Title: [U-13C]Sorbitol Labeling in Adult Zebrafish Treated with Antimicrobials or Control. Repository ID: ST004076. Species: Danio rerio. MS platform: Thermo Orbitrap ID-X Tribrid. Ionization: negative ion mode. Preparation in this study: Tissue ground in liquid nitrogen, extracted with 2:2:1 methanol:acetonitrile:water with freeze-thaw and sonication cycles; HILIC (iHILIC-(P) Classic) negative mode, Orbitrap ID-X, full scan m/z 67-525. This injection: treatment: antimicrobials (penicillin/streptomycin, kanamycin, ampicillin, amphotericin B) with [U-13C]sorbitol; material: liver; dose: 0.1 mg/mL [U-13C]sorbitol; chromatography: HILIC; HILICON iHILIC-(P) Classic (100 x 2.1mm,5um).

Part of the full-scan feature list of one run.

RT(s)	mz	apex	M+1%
148	99.008	3.0e3	-
148	119.032	2.9e3	-
148	88.004	2.5e3	-
149	193.087	1.3e4	11
149	99.020	5.2e3	-
149	234.082	2.6e3	-
149	118.993	1.2e4	-
150	147.030	3.7e3	-
151	151.043	5.5e3	16
151	128.010	3.1e3	-
152	171.067	2.8e3	-
152	156.991	2.3e4	-
152	124.041	3.0e3	-
152	119.947	2.6e3	-
152	179.047	2.5e3	-
153	75.009	3.2e3	-
153	116.973	2.8e3	-
153	99.020	9.0e3	-
153	156.004	2.8e3	-
154	87.045	3.9e3	-
154	225.051	2.7e3	-
154	109.041	2.5e3	-
155	114.936	9.3e3	-
155	76.970	3.1e3	-
155	161.913	2.6e3	-
155	122.033	2.5e3	-
156	88.004	3.1e3	-
158	96.960	7.6e3	-
159	112.023	1.7e4	-
159	111.022	1.4e4	-
159	99.009	6.0e3	-
159	289.958	4.3e3	-
159	233.031	2.7e3	-
160	114.936	8.2e3	-
160	147.030	3.1e3	-
161	114.936	2.9e3	-
161	192.068	2.5e3	-
162	192.066	5.6e3	-
164	117.056	5.0e4	-
165	141.020	7.4e3	-
165	87.009	3.4e3	-
165	102.056	2.8e3	-
166	122.033	9.3e3	-
166	71.014	3.3e4	1
166	75.009	4.0e3	-
167	150.889	2.6e3	-
167	223.020	3.4e3	-
167	246.007	3.0e3	-
168	112.988	6.0e3	-
169	99.009	9.4e3	-
169	131.035	6.2e3	-
169	133.050	3.2e3	-
169	173.423	3.0e3	-
169	186.113	1.5e4	8
169	141.019	7.8e3	-
169	87.045	2.5e3	-
170	209.950	2.8e3	-
171	89.024	6.8e4	-
171	75.009	6.5e3	-
171	166.054	2.9e3	-
172	151.043	5.9e3	-
172	376.307	4.9e3	-
172	145.087	7.7e3	-
173	138.019	2.8e3	-
173	166.054	3.4e3	-
174	155.005	2.9e3	-
175	156.005	2.7e3	-
175	73.030	5.9e4	2
175	146.908	5.8e3	-
175	267.108	3.9e3	-
175	155.874	2.8e3	-
175	142.051	2.8e3	-
177	99.009	8.5e3	-
177	116.035	3.5e3	-
178	151.043	4.0e3	-
179	146.969	3.1e3	-
179	295.193	2.4e3	-
180	114.936	6.7e3	-
180	87.003	4.1e3	-
180	106.041	2.4e3	-
181	82.041	5.2e3	-
181	106.041	4.4e3	-
182	142.020	1.7e4	-
182	209.949	4.1e3	-
182	121.944	3.4e3	-
183	120.038	2.8e4	-
183	116.972	4.7e3	-
184	133.992	1.1e4	-
184	114.936	7.4e3	-
184	281.060	2.8e3	-
185	99.009	7.9e3	-
185	151.043	4.1e3	-
186	145.050	8.7e3	-
187	234.081	4.4e4	6
188	147.066	2.1e4	-
188	118.993	1.3e4	-
188	116.973	3.6e3	-
188	105.038	2.5e3	-
188	117.020	2.5e3	-
189	142.051	4.7e3	-
